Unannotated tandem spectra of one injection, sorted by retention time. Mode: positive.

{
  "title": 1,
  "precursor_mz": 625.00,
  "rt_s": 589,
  "msms": [[84.960, 10], [95.086, 7], [98.963, 8], [100.076, 7], [109.101, 7], [133.087, 8], [201.047, 20], [279.094, 22], [311.295, 17], [319.223, 11], [347.256, 18], [365.148, 14], [371.163, 35], [383.205, 17], [399.179, 19], [403.282, 7], [411.094, 14], [427.211, 19], [456.268, 22], [456.772, 11], [478.281, 39], [478.783, 19], [479.281, 7], [500.295, 32], [500.797, 16], [501.300, 9], [513.246, 8], [515.262, 100], [516.265, 27], [522.308, 14], [539.284, 23], [566.294, 13], [601.299, 24], [602.302, 8], [610.319, 19], [623.304, 49]]
}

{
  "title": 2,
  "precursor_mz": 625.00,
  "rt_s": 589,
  "msms": [[84.960, 10], [98.961, 7], [201.047, 20], [279.093, 18], [311.295, 16], [319.223, 9], [321.240, 6], [347.257, 18], [365.147, 11], [371.163, 31], [382.246, 6], [383.204, 12], [399.180, 10], [411.094, 22], [412.094, 7], [427.210, 17], [456.269, 10], [478.281, 25], [478.785, 12], [497.276, 6], [500.295, 27], [500.798, 14], [501.300, 6], [515.262, 100], [516.266, 27], [522.308, 16], [522.812, 9], [539.283, 15], [544.323, 6], [566.296, 8], [568.458, 6], [601.300, 19], [602.301, 7], [610.321, 14], [611.323, 6], [623.305, 41]]
}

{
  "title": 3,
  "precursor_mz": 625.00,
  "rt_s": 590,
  "msms": [[84.960, 9], [98.962, 6], [100.076, 5], [201.048, 14], [279.094, 14], [281.052, 6], [311.295, 15], [319.223, 7], [347.255, 13], [365.148, 10], [371.163, 25], [382.247, 12], [383.206, 9], [399.179, 6], [403.284, 6], [411.094, 29], [412.095, 10], [413.092, 6], [427.209, 14], [478.282, 12], [478.784, 5], [497.276, 9], [500.295, 20], [500.796, 8], [513.248, 6], [515.261, 100], [516.265, 28], [517.271, 6], [522.307, 18], [522.810, 8], [539.282, 10], [544.322, 8], [566.294, 6], [601.300, 14], [610.321, 11], [623.304, 30]]
}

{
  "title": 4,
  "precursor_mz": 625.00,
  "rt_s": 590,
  "msms": [[84.960, 7], [98.962, 5], [201.048, 12], [207.033, 6], [279.093, 11], [281.052, 8], [311.295, 12], [319.222, 6], [347.255, 9], [365.150, 10], [371.163, 22], [382.246, 17], [383.203, 7], [383.249, 4], [385.256, 7], [411.094, 34], [412.096, 11], [413.092, 7], [427.209, 13], [435.272, 4], [478.281, 5], [497.273, 11], [500.295, 11], [500.796, 5], [513.247, 5], [515.261, 100], [516.265, 25], [517.270, 6], [522.307, 13], [522.811, 6], [539.284, 9], [544.322, 8], [566.336, 4], [601.299, 10], [610.321, 8], [623.303, 21]]
}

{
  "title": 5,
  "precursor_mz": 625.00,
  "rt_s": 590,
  "msms": [[84.960, 7], [95.086, 5], [98.962, 6], [172.170, 11], [201.047, 13], [207.033, 6], [279.094, 14], [281.052, 8], [311.295, 11], [319.224, 6], [347.256, 9], [365.148, 9], [371.163, 25], [382.246, 25], [383.204, 6], [383.250, 5], [385.256, 11], [411.094, 39], [412.095, 13], [413.092, 8], [427.210, 12], [435.272, 6], [497.273, 15], [500.297, 7], [515.262, 100], [516.266, 27], [517.269, 5], [522.267, 7], [522.306, 10], [522.811, 4], [539.283, 8], [544.321, 8], [566.333, 5], [601.299, 10], [610.317, 5], [623.303, 17]]
}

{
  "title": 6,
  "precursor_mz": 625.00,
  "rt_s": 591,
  "msms": [[84.960, 8], [98.962, 7], [109.101, 5], [172.170, 23], [201.047, 14], [207.033, 8], [254.249, 8], [279.094, 14], [281.051, 9], [311.295, 13], [319.223, 9], [347.256, 9], [365.147, 11], [371.163, 29], [382.247, 32], [383.205, 7], [383.251, 7], [385.257, 18], [411.093, 45], [412.095, 15], [413.093, 11], [415.211, 6], [427.209, 12], [435.271, 7], [497.273, 19], [513.248, 6], [515.262, 100], [516.265, 26], [517.268, 6], [522.270, 16], [539.284, 8], [544.322, 8], [566.333, 7], [601.298, 9], [610.320, 6], [623.304, 17]]
}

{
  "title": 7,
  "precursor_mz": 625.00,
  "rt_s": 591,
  "msms": [[84.960, 10], [98.962, 8], [100.076, 8], [123.081, 6], [172.170, 46], [201.047, 19], [207.032, 9], [254.248, 16], [279.094, 18], [281.052, 12], [311.295, 16], [319.224, 13], [347.256, 11], [365.146, 14], [371.163, 42], [372.167, 7], [382.247, 39], [383.205, 9], [383.250, 8], [385.257, 28], [411.093, 56], [412.095, 20], [413.091, 11], [415.210, 12], [427.209, 16], [435.271, 10], [497.273, 27], [498.276, 7], [515.261, 100], [516.264, 26], [522.269, 20], [539.284, 9], [544.321, 7], [566.333, 9], [601.299, 9], [623.303, 18]]
}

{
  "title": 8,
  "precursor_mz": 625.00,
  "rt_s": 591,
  "msms": [[84.960, 14], [98.962, 10], [100.076, 9], [172.170, 66], [201.047, 27], [207.033, 10], [254.248, 21], [279.094, 23], [281.051, 12], [311.295, 17], [319.222, 15], [347.256, 17], [365.145, 20], [371.163, 53], [372.168, 9], [382.247, 35], [383.201, 8], [383.251, 8], [385.257, 30], [386.261, 7], [411.094, 60], [412.094, 22], [413.093, 12], [415.210, 16], [427.209, 16], [435.272, 10], [497.272, 33], [498.276, 8], [515.262, 100], [516.265, 27], [522.269, 22], [539.284, 11], [545.287, 9], [588.347, 7], [601.301, 10], [623.304, 21]]
}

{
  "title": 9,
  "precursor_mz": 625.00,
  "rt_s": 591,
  "msms": [[84.960, 17], [95.087, 10], [98.962, 12], [100.075, 9], [109.102, 9], [123.081, 9], [172.170, 73], [201.047, 28], [207.033, 9], [254.248, 26], [279.094, 30], [281.052, 11], [311.295, 14], [319.224, 18], [347.257, 20], [365.146, 24], [371.163, 65], [372.167, 12], [382.246, 22], [383.204, 10], [385.257, 26], [411.094, 50], [412.094, 16], [413.093, 11], [415.210, 17], [427.210, 16], [435.273, 9], [475.303, 11], [497.272, 34], [515.261, 100], [516.266, 24], [522.268, 16], [539.281, 9], [545.290, 9], [601.301, 12], [623.303, 27]]
}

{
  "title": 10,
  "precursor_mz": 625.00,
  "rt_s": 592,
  "msms": [[84.960, 17], [95.086, 11], [98.961, 14], [100.076, 12], [109.101, 10], [121.101, 9], [124.087, 9], [172.170, 52], [201.047, 29], [254.249, 17], [279.094, 29], [290.249, 10], [311.296, 11], [319.223, 20], [347.256, 19], [355.246, 11], [365.146, 27], [371.163, 76], [372.167, 11], [382.246, 12], [383.206, 12], [385.256, 15], [411.094, 42], [412.095, 14], [415.210, 13], [427.210, 16], [429.226, 15], [475.303, 16], [497.271, 37], [515.262, 100], [516.266, 26], [522.266, 10], [539.286, 14], [589.317, 15], [601.299, 12], [623.304, 27]]
}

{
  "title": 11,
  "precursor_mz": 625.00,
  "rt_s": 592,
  "msms": [[84.960, 16], [95.087, 12], [98.962, 16], [100.076, 12], [109.102, 13], [135.082, 11], [172.170, 35], [201.047, 30], [254.248, 13], [279.093, 28], [283.224, 11], [290.248, 11], [319.224, 20], [327.250, 10], [347.255, 22], [355.245, 25], [365.146, 31], [371.163, 78], [372.168, 14], [383.205, 10], [385.258, 10], [411.093, 29], [427.209, 15], [429.224, 15], [429.282, 12], [475.304, 24], [497.273, 35], [501.261, 11], [513.248, 11], [515.262, 100], [516.264, 24], [539.285, 14], [566.295, 17], [589.313, 17], [601.301, 14], [623.304, 32]]
}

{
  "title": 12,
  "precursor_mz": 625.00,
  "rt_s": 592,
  "msms": [[84.960, 21], [95.086, 14], [98.961, 17], [100.076, 13], [109.102, 13], [135.081, 11], [172.171, 15], [201.047, 36], [279.094, 39], [290.249, 11], [319.224, 24], [321.240, 10], [327.250, 11], [347.258, 26], [355.246, 43], [365.147, 32], [371.163, 89], [372.169, 18], [383.204, 12], [411.093, 17], [415.305, 11], [427.208, 13], [429.224, 17], [429.282, 25], [475.304, 29], [497.275, 31], [501.259, 11], [513.246, 12], [515.262, 100], [516.265, 24], [539.284, 14], [566.295, 24], [567.300, 11], [589.316, 21], [601.299, 15], [623.304, 31]]
}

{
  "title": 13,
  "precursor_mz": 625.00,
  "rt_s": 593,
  "msms": [[84.960, 22], [91.055, 12], [95.086, 18], [98.962, 18], [100.076, 15], [107.086, 12], [109.101, 16], [121.101, 13], [123.081, 12], [124.087, 11], [135.081, 12], [201.046, 40], [279.093, 42], [290.250, 11], [319.224, 26], [347.256, 25], [355.245, 55], [365.147, 35], [371.163, 100], [372.166, 16], [415.303, 11], [419.279, 11], [427.210, 16], [429.224, 16], [429.282, 39], [475.303, 29], [497.274, 35], [501.261, 17], [513.246, 17], [515.261, 81], [516.265, 23], [539.284, 15], [566.294, 28], [589.315, 19], [601.299, 18], [623.304, 30]]
}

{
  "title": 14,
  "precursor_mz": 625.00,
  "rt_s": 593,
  "msms": [[84.960, 25], [91.054, 13], [95.086, 18], [98.962, 21], [100.075, 14], [107.086, 12], [109.101, 16], [121.101, 15], [133.087, 12], [135.082, 13], [201.047, 37], [278.249, 12], [279.094, 39], [319.222, 27], [327.252, 13], [347.257, 28], [355.245, 55], [365.146, 41], [371.163, 100], [372.167, 18], [419.281, 14], [427.209, 13], [429.224, 15], [429.282, 50], [475.304, 28], [497.272, 34], [501.261, 19], [503.352, 12], [513.247, 20], [515.261, 64], [516.266, 18], [539.285, 17], [566.295, 26], [589.315, 15], [601.298, 17], [623.305, 28]]
}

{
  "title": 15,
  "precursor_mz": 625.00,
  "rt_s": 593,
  "msms": [[84.960, 23], [91.055, 13], [95.086, 16], [98.962, 20], [100.076, 17], [109.102, 17], [121.101, 13], [123.081, 13], [135.081, 16], [201.047, 51], [279.094, 44], [290.248, 13], [301.076, 12], [319.223, 32], [327.252, 16], [347.256, 23], [355.246, 41], [365.146, 37], [371.163, 100], [372.168, 17], [419.276, 14], [429.282, 49], [435.271, 12], [475.303, 20], [497.273, 44], [501.261, 17], [513.247, 19], [515.262, 44], [516.263, 12], [516.443, 20], [539.284, 13], [566.295, 19], [589.315, 13], [601.298, 16], [610.321, 12], [623.305, 19]]
}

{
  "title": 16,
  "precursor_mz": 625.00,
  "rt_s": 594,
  "msms": [[84.960, 25], [91.055, 13], [95.086, 15], [98.962, 25], [100.076, 18], [105.071, 13], [107.087, 13], [109.102, 18], [121.103, 13], [135.081, 18], [201.047, 44], [278.247, 14], [279.094, 43], [319.224, 29], [325.311, 17], [327.251, 19], [347.255, 21], [355.247, 28], [365.147, 39], [371.163, 100], [372.169, 16], [419.279, 18], [429.284, 46], [435.271, 18], [459.323, 15], [475.304, 19], [497.274, 55], [498.432, 15], [503.354, 16], [513.248, 22], [515.262, 32], [516.442, 21], [545.288, 22], [601.300, 16], [610.321, 17], [623.306, 16]]
}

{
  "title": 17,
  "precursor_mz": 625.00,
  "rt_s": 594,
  "msms": [[84.960, 29], [95.086, 19], [98.962, 23], [100.076, 19], [105.070, 16], [109.102, 17], [121.101, 16], [133.087, 16], [135.081, 24], [201.047, 50], [279.094, 52], [290.248, 15], [319.224, 39], [325.311, 28], [327.250, 27], [347.256, 19], [355.246, 16], [365.146, 41], [371.163, 100], [372.167, 20], [399.273, 24], [419.276, 19], [429.284, 37], [435.272, 25], [475.303, 21], [497.273, 53], [503.348, 17], [513.247, 22], [515.262, 28], [516.443, 21], [545.286, 29], [549.229, 19], [551.285, 15], [601.299, 16], [610.320, 20], [623.308, 18]]
}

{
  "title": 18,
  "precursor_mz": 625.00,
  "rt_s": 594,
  "msms": [[84.960, 26], [91.055, 15], [95.086, 20], [98.962, 25], [100.076, 16], [109.102, 17], [121.102, 15], [123.080, 15], [124.086, 14], [135.081, 20], [201.047, 46], [279.094, 48], [290.249, 15], [319.222, 38], [325.311, 19], [327.251, 45], [347.256, 19], [365.147, 41], [371.163, 100], [372.166, 19], [399.271, 52], [419.278, 21], [429.279, 18], [435.271, 25], [473.305, 18], [475.304, 22], [497.273, 47], [503.352, 20], [513.245, 17], [515.263, 19], [519.330, 15], [545.290, 37], [549.229, 17], [551.284, 25], [601.298, 19], [610.319, 18]]
}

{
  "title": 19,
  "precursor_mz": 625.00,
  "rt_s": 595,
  "msms": [[84.960, 26], [91.055, 15], [95.086, 15], [98.962, 20], [100.076, 19], [105.071, 17], [109.102, 17], [123.081, 18], [133.087, 18], [135.080, 17], [201.046, 47], [279.095, 55], [290.249, 17], [311.295, 25], [319.223, 38], [324.327, 19], [327.251, 71], [339.158, 17], [365.146, 37], [367.200, 16], [371.163, 100], [372.166, 17], [399.271, 83], [400.276, 16], [419.276, 21], [435.272, 24], [473.309, 26], [475.308, 20], [497.273, 31], [503.354, 16], [513.249, 15], [515.263, 20], [545.287, 37], [551.283, 29], [589.316, 24], [601.299, 17]]
}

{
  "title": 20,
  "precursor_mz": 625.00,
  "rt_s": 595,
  "msms": [[84.960, 18], [95.087, 17], [98.962, 20], [100.076, 15], [109.102, 14], [133.086, 15], [135.081, 13], [201.047, 42], [279.094, 42], [311.294, 62], [319.224, 34], [324.326, 49], [327.251, 94], [328.255, 18], [339.159, 27], [365.146, 34], [367.198, 17], [371.163, 94], [371.275, 13], [372.167, 15], [399.272, 100], [400.277, 20], [409.266, 14], [419.276, 16], [435.274, 20], [444.405, 21], [473.309, 32], [475.305, 21], [497.274, 16], [503.352, 15], [515.262, 17], [519.330, 13], [545.288, 27], [551.284, 31], [589.315, 34], [601.299, 17]]
}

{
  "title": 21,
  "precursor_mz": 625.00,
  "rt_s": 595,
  "msms": [[84.960, 16], [95.086, 10], [98.962, 15], [100.077, 11], [105.071, 14], [109.102, 10], [133.086, 12], [201.047, 31], [279.093, 30], [311.295, 100], [312.299, 19], [319.225, 27], [324.326, 78], [325.328, 18], [327.251, 85], [328.254, 14], [333.142, 14], [339.158, 36], [365.146, 28], [367.198, 13], [371.163, 74], [371.277, 12], [372.166, 11], [399.272, 83], [400.276, 15], [419.280, 11], [444.405, 35], [473.309, 29], [475.305, 12], [503.353, 11], [515.267, 10], [545.287, 13], [551.284, 23], [589.316, 36], [590.317, 13], [601.300, 15]]
}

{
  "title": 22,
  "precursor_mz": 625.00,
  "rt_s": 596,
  "msms": [[84.961, 11], [95.086, 9], [98.962, 10], [100.076, 10], [105.070, 10], [109.102, 8], [133.086, 8], [201.047, 26], [228.233, 9], [279.094, 26], [311.295, 100], [312.298, 21], [319.225, 19], [324.327, 98], [325.330, 19], [327.251, 70], [328.255, 12], [333.142, 18], [339.159, 51], [365.146, 24], [367.202, 10], [371.163, 64], [372.167, 10], [399.272, 54], [400.276, 10], [444.405, 40], [445.409, 11], [473.310, 20], [475.305, 8], [503.355, 8], [515.261, 8], [519.335, 8], [551.285, 17], [589.316, 32], [590.317, 10], [601.300, 12]]
}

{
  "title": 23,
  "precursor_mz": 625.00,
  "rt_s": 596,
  "msms": [[84.960, 6], [98.962, 8], [100.075, 6], [105.070, 10], [109.102, 7], [133.087, 8], [142.939, 9], [201.047, 19], [228.233, 7], [279.094, 18], [311.295, 76], [312.298, 15], [319.224, 14], [324.327, 100], [325.328, 20], [327.251, 44], [328.254, 7], [333.141, 23], [339.158, 57], [340.161, 8], [365.146, 20], [371.163, 50], [372.166, 8], [399.272, 27], [406.172, 8], [424.145, 6], [444.405, 31], [445.409, 9], [473.310, 10], [482.256, 6], [504.271, 6], [551.285, 10], [589.314, 22], [590.319, 8], [601.299, 6], [603.406, 6]]
}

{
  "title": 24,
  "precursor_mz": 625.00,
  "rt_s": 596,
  "msms": [[84.961, 6], [95.086, 6], [100.076, 7], [105.070, 13], [109.102, 6], [133.086, 7], [136.922, 6], [142.939, 10], [201.047, 19], [279.095, 19], [290.248, 6], [311.294, 52], [312.299, 11], [319.224, 11], [324.327, 100], [325.329, 21], [327.251, 28], [333.141, 27], [339.158, 65], [340.162, 9], [365.146, 17], [371.163, 46], [372.167, 7], [399.272, 13], [406.175, 7], [424.146, 7], [443.298, 9], [444.405, 19], [473.311, 6], [482.256, 8], [504.270, 8], [526.283, 7], [551.286, 7], [589.316, 17]]
}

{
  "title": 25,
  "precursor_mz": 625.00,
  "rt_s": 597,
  "msms": [[100.076, 8], [105.070, 20], [109.102, 8], [133.086, 11], [142.939, 12], [201.047, 22], [279.094, 23], [290.249, 7], [311.294, 33], [317.164, 7], [319.225, 10], [324.327, 100], [325.329, 21], [327.251, 19], [333.141, 34], [339.158, 77], [340.162, 11], [365.145, 19], [371.163, 50], [372.167, 9], [399.272, 7], [406.173, 8], [424.146, 9], [443.299, 20], [444.405, 13], [482.256, 9], [504.270, 12], [504.772, 7], [526.281, 11], [548.297, 9], [551.284, 8], [589.315, 9]]
}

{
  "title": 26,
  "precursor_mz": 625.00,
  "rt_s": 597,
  "msms": [[100.077, 12], [105.070, 31], [133.087, 13], [142.939, 14], [201.047, 35], [279.094, 33], [290.248, 10], [311.295, 26], [319.224, 11], [324.327, 91], [325.330, 17], [327.251, 15], [333.141, 41], [339.158, 100], [340.162, 14], [365.147, 27], [371.163, 68], [372.166, 12], [406.172, 11], [424.146, 13], [443.298, 41], [482.256, 12], [504.270, 21], [504.773, 10], [517.337, 12], [526.283, 22], [526.784, 13], [548.296, 19], [548.797, 11], [551.286, 10], [570.309, 13]]
}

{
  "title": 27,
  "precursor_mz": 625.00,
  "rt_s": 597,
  "msms": [[100.076, 12], [105.070, 40], [133.087, 19], [142.939, 14], [201.047, 35], [279.094, 31], [311.295, 18], [319.224, 13], [324.327, 61], [325.330, 13], [327.250, 12], [333.141, 42], [339.158, 100], [340.161, 15], [365.146, 31], [371.163, 80], [371.276, 18], [372.166, 14], [406.172, 13], [424.145, 14], [443.299, 60], [444.301, 11], [482.256, 11], [504.269, 23], [517.336, 14], [526.282, 31], [526.783, 17], [548.295, 31], [548.797, 18], [570.309, 23], [570.810, 15], [592.321, 15]]
}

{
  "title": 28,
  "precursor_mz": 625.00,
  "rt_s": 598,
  "msms": [[100.076, 15], [105.070, 53], [133.087, 25], [142.938, 16], [201.046, 37], [279.094, 33], [311.294, 13], [319.225, 13], [324.326, 45], [333.141, 43], [339.158, 100], [340.162, 15], [365.146, 40], [371.163, 100], [371.276, 38], [372.167, 17], [406.173, 17], [424.145, 18], [443.298, 71], [444.302, 14], [504.270, 20], [517.335, 16], [526.281, 34], [526.783, 20], [548.295, 41], [548.796, 24], [570.308, 40], [570.810, 25], [592.321, 30], [592.823, 20], [614.334, 20], [614.837, 14]]
}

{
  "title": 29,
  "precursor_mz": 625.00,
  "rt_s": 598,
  "msms": [[100.076, 12], [105.070, 51], [133.087, 25], [142.939, 12], [177.113, 13], [201.047, 34], [279.094, 34], [311.295, 12], [324.327, 33], [333.141, 33], [339.158, 78], [365.146, 42], [371.163, 100], [371.276, 59], [372.167, 18], [406.173, 18], [424.146, 19], [443.298, 56], [444.303, 12], [487.324, 14], [504.270, 13], [526.283, 26], [526.783, 13], [548.296, 42], [548.796, 25], [570.308, 42], [570.810, 25], [592.321, 36], [592.823, 23], [600.484, 16], [614.335, 28], [614.836, 18]]
}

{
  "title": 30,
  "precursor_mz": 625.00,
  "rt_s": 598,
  "msms": [[105.070, 47], [133.087, 25], [177.114, 14], [201.047, 26], [279.094, 28], [324.326, 42], [333.142, 27], [339.158, 62], [365.146, 40], [371.163, 100], [371.277, 81], [372.167, 17], [372.281, 15], [406.173, 18], [424.145, 20], [443.298, 35], [487.324, 23], [526.281, 18], [527.271, 12], [548.295, 28], [548.798, 17], [570.308, 35], [570.810, 23], [592.320, 37], [592.823, 23], [600.483, 13], [614.334, 32], [614.835, 20]]
}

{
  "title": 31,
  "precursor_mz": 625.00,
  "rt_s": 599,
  "msms": [[105.070, 40], [133.087, 26], [177.112, 13], [201.047, 22], [279.093, 23], [324.327, 70], [325.330, 15], [333.141, 20], [339.158, 47], [365.146, 41], [371.163, 100], [371.276, 97], [372.166, 18], [372.281, 19], [406.172, 19], [424.146, 20], [443.298, 18], [487.324, 38], [526.281, 13], [527.267, 16], [529.364, 11], [548.296, 20], [548.797, 11], [570.308, 25], [570.808, 16], [592.321, 30], [592.824, 22], [614.335, 30], [614.835, 18]]
}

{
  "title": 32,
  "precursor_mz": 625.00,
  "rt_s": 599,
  "msms": [[105.070, 39], [133.087, 22], [177.112, 12], [201.047, 18], [279.094, 19], [324.326, 100], [325.329, 22], [333.141, 14], [339.158, 34], [365.146, 38], [371.163, 98], [371.276, 92], [372.166, 17], [372.281, 17], [406.172, 17], [424.146, 19], [482.256, 13], [487.323, 47], [504.269, 14], [507.382, 16], [526.282, 13], [527.263, 18], [529.365, 18], [548.294, 13], [570.307, 17], [592.322, 21], [592.822, 13], [614.333, 24], [614.835, 14]]
}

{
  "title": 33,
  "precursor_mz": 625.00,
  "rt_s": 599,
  "msms": [[105.070, 35], [133.087, 18], [201.047, 13], [279.094, 14], [324.326, 100], [325.329, 21], [339.159, 20], [365.145, 32], [371.163, 80], [371.277, 62], [372.167, 14], [372.280, 12], [406.173, 14], [424.145, 15], [482.257, 16], [487.324, 40], [504.269, 19], [504.772, 11], [507.383, 18], [526.282, 19], [526.785, 10], [527.266, 18], [529.365, 20], [531.351, 13], [548.295, 16], [570.309, 14], [592.322, 13], [614.335, 13]]
}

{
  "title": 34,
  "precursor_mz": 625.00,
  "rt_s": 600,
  "msms": [[105.070, 45], [133.087, 17], [201.047, 12], [279.093, 11], [324.326, 100], [325.330, 20], [339.158, 16], [365.146, 33], [371.163, 81], [371.276, 44], [372.167, 15], [406.173, 13], [415.303, 17], [424.145, 17], [482.256, 21], [482.759, 12], [487.324, 34], [504.269, 31], [504.771, 17], [507.382, 17], [526.282, 34], [526.784, 18], [527.270, 18], [529.364, 20], [531.351, 24], [548.295, 28], [548.797, 17], [570.308, 23], [570.809, 13], [592.321, 16], [614.335, 13]]
}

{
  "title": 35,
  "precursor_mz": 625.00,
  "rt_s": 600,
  "msms": [[105.070, 83], [133.087, 23], [279.095, 16], [324.327, 93], [325.330, 20], [365.146, 42], [371.163, 100], [371.276, 33], [372.166, 19], [406.172, 18], [415.303, 38], [424.146, 21], [482.257, 31], [482.759, 16], [487.324, 31], [504.269, 54], [504.771, 28], [507.382, 18], [526.282, 64], [526.784, 37], [527.275, 25], [529.363, 18], [531.351, 45], [548.295, 58], [548.798, 37], [570.309, 52], [570.810, 30], [592.321, 34], [592.824, 22], [614.334, 24]]
}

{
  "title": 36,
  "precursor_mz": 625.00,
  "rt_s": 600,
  "msms": [[105.070, 100], [133.087, 25], [227.201, 16], [324.327, 56], [365.146, 41], [371.163, 100], [371.275, 19], [372.167, 17], [415.304, 58], [424.145, 19], [482.256, 27], [487.325, 16], [504.269, 56], [504.772, 29], [526.283, 81], [526.784, 46], [527.280, 24], [531.351, 54], [548.295, 84], [548.797, 50], [549.299, 19], [570.309, 75], [570.810, 47], [571.311, 18], [575.376, 17], [592.322, 58], [592.823, 38], [614.335, 40], [614.837, 25]]
}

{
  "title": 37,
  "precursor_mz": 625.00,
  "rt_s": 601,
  "msms": [[105.070, 100], [133.087, 20], [227.201, 16], [324.326, 22], [365.146, 32], [371.163, 77], [372.167, 14], [415.303, 66], [416.306, 14], [424.145, 15], [482.256, 14], [504.269, 40], [504.771, 22], [526.282, 67], [526.784, 38], [527.279, 19], [531.350, 43], [548.295, 83], [548.797, 51], [549.299, 19], [570.308, 86], [570.810, 52], [571.312, 20], [575.376, 25], [592.321, 68], [592.823, 45], [593.326, 17], [614.334, 51], [614.835, 34], [615.337, 14]]
}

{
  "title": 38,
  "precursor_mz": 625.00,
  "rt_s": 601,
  "msms": [[105.070, 100], [133.087, 20], [227.201, 17], [365.146, 30], [371.163, 75], [372.167, 14], [415.304, 69], [416.307, 15], [424.146, 14], [504.270, 26], [504.772, 14], [526.283, 58], [526.785, 31], [527.280, 17], [531.351, 32], [548.296, 82], [548.798, 49], [549.299, 18], [570.309, 91], [570.811, 59], [571.312, 21], [575.377, 39], [592.322, 88], [592.823, 55], [593.327, 23], [614.335, 74], [614.836, 47], [615.339, 19]]
}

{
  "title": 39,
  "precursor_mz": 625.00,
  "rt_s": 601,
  "msms": [[105.070, 100], [133.087, 20], [227.201, 20], [365.146, 31], [371.163, 77], [372.167, 14], [415.303, 66], [416.307, 15], [424.145, 13], [504.269, 17], [526.283, 40], [526.783, 22], [527.276, 13], [531.352, 21], [548.295, 67], [548.798, 42], [549.300, 16], [570.309, 86], [570.810, 55], [571.312, 23], [575.377, 49], [576.380, 13], [592.322, 93], [592.823, 62], [593.326, 24], [614.335, 85], [614.836, 56], [615.338, 24], [619.404, 22]]
}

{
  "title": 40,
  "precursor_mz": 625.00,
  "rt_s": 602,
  "msms": [[105.070, 100], [133.087, 23], [227.201, 26], [279.094, 13], [365.146, 35], [371.163, 91], [372.167, 17], [415.303, 59], [416.307, 13], [424.146, 16], [459.329, 23], [526.282, 26], [526.784, 15], [531.352, 13], [548.296, 52], [548.798, 33], [570.309, 81], [570.811, 49], [571.312, 19], [575.377, 55], [576.380, 17], [592.322, 96], [592.824, 61], [593.326, 24], [614.335, 96], [614.837, 67], [615.339, 26], [619.403, 44], [620.407, 14]]
}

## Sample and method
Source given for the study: cover crops
Preparation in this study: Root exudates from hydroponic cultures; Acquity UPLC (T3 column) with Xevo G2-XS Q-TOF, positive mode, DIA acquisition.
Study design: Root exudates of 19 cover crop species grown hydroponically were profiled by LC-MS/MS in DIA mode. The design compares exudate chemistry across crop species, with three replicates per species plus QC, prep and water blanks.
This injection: setting: hydroponic; material: root exudate; method: UPLC T3 column, positive mode, Q-TOF DIA
Data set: CoverCrop RootExudates LCMS/MS DIA
MassIVE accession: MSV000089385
